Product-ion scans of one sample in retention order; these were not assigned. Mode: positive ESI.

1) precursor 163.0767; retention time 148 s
105.0355   29
163.0747   100

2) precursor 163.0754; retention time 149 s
105.0373   9
163.0774   100

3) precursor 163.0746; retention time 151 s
105.0061   18
105.0293   55
106.0340   29
139.9858   12
163.0725   100

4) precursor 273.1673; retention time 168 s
84.9641   53
194.9793   57
205.0782   66
223.0669   100
255.2030   60
260.9019   23
271.1193   42
271.1602   20

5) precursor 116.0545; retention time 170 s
93.0362   33
97.0666   14
116.0541   100

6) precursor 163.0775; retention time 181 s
105.0305   42
163.0735   100

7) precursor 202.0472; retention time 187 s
85.1069   18
93.0033   21
202.0486   100

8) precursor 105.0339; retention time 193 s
104.9898   16
105.0336   100
105.4942   11

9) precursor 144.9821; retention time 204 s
102.0762   13
103.9882   4
121.9466   22
121.9674   26
122.0930   8
122.9714   7
131.9667   12
144.9850   100

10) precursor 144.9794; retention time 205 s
85.0700   24
94.9917   29
103.9604   26
105.0272   22
105.0364   20
121.9504   15
121.9687   84
122.0199   74
125.9889   15
127.0962   24
131.9500   31
144.9768   100

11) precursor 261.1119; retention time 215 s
113.1331   94
175.0832   100
245.0992   61
255.9677   33

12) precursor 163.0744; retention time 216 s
96.0808   20
105.0166   27
105.0374   26
145.1132   13
163.0781   100

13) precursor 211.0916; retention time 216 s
105.0366   11
149.0135   3
149.0597   100
150.0425   6

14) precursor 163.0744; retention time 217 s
105.0348   35
105.3468   4
163.0712   100

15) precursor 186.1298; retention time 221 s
87.0803   28
93.0333   16
105.0127   16
125.0523   20
143.9948   22
145.0999   22
162.8755   14
163.0862   14
163.1131   42
181.1190   12
186.1298   100

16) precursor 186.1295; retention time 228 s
145.1075   22
161.9655   39
163.1157   100
163.9415   27
169.0983   7
181.1340   25
181.8817   18

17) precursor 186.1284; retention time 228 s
93.0603   14
121.0686   26
141.0029   28
161.9744   15
163.1161   66
163.9350   6
164.0815   21
164.1190   10
167.0521   5
169.1565   18
181.1285   16
181.9246   13
182.1251   27
186.1313   100

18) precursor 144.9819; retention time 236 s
103.9981   9
121.9670   100
131.9444   8
144.9856   60

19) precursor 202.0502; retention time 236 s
87.0262   10
153.9485   8
202.0473   100

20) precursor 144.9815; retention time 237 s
121.9665   100
127.0777   7
131.9641   6
144.9793   62

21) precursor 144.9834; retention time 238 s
103.9576   10
121.9645   47
122.0209   16
142.0231   13
144.9795   100

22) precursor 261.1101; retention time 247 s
125.0292   4
201.0957   3
202.0282   5
213.9413   3
219.0956   4
241.2165   3
255.0582   5
261.1083   100

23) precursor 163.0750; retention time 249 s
105.0364   43
163.0764   100

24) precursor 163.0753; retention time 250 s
105.0358   66
139.0323   18
163.0725   100

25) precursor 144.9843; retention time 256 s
106.8576   9
121.9655   100
122.0105   28
122.8807   10

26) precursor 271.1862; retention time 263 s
225.9009   89
242.9045   100
261.0585   59

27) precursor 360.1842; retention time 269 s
105.0315   13
149.0582   8
163.0764   100
164.0563   5
164.0787   17
164.9968   2
209.1016   4
249.0185   4
302.0782   6
337.1850   7
339.2168   6
343.0405   5
343.1344   5
346.2091   2

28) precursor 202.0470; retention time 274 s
186.0790   14
202.0460   100

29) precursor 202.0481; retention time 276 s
200.9418   12
201.1955   4
201.9987   12
202.0478   100

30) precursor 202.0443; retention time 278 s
201.0485   11
201.0782   33
201.1006   17
201.1458   20
201.1779   8
201.9898   10
202.0094   10
202.0435   100

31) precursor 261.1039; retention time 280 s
128.0806   100

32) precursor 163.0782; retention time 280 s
105.0351   14
106.0383   12
121.0681   13
163.0752   100

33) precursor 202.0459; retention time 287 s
102.0855   19
123.0811   16
165.1695   15
179.0259   14
181.1311   17
183.0997   19
184.9914   21
187.0948   19
202.0494   100

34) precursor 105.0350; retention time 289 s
104.1047   20
105.0095   15
105.0358   100
105.0688   24

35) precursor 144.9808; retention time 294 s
116.0357   10
121.9060   10
121.9487   28
121.9692   43
122.0174   8
132.9681   9
144.9809   100

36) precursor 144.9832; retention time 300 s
103.9388   14
104.0031   10
121.9663   57
122.0255   14
123.9544   10
144.9863   100

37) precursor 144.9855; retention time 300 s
121.9652   73
122.0180   20
122.1443   5
137.0748   5
144.9856   100

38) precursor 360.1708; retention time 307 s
104.9689   3
105.0369   14
106.0422   4
163.0139   3
163.0755   100
164.0778   24
165.1797   1
221.1141   4
247.0031   3
317.2044   2
321.2299   1
337.1941   1
339.1351   2
339.2302   4
343.0910   4
343.1263   2
343.1515   3
345.1943   2

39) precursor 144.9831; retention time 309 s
121.9211   13
121.9692   74
144.9852   100

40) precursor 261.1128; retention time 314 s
189.1302   7
191.0555   9
259.1108   4
261.1103   100

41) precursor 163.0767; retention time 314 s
105.0354   10
163.0786   100

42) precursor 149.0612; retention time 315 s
104.9802   7
105.0332   25
146.0343   8
149.0595   100

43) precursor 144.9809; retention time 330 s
105.0364   14
121.9649   40
123.0221   10
126.0925   10
144.9836   100

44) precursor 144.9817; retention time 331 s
108.0753   7
121.9251   8
121.9675   93
122.0039   8
122.0202   8
122.1013   3
131.9470   7
137.0124   9
144.9855   100

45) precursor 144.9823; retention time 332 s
103.9602   19
105.0321   10
121.9398   10
121.9675   36
131.9610   12
144.9801   100

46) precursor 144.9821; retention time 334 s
105.0264   7
121.9324   8
121.9648   60
122.9805   9
144.9802   100

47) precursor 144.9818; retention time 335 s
121.9673   83
122.0030   16
131.9552   17
138.9914   23
144.9793   100

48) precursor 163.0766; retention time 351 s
105.0364   75
106.0378   7
163.0780   100

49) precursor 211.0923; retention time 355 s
105.0321   20
123.0411   6
136.1192   11
148.9648   6
149.0363   4
149.0604   100
150.0613   3
151.1086   8

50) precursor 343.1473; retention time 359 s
91.0510   2
105.0017   3
105.0363   21
115.0768   3
123.9670   3
163.0753   100
164.0785   10
165.0605   3
165.0772   3
171.0818   4
204.9756   2
218.0678   2
233.0605   3
240.2218   2
256.1844   2
278.9397   2
295.2628   3
298.8879   3
301.2008   2
301.2216   1
341.1167   6

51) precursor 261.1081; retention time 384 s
231.1238   100
259.0008   38

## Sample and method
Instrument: maXis
Run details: run type: blank; method: reverse phase C18, positive ESI, maXis II
Title: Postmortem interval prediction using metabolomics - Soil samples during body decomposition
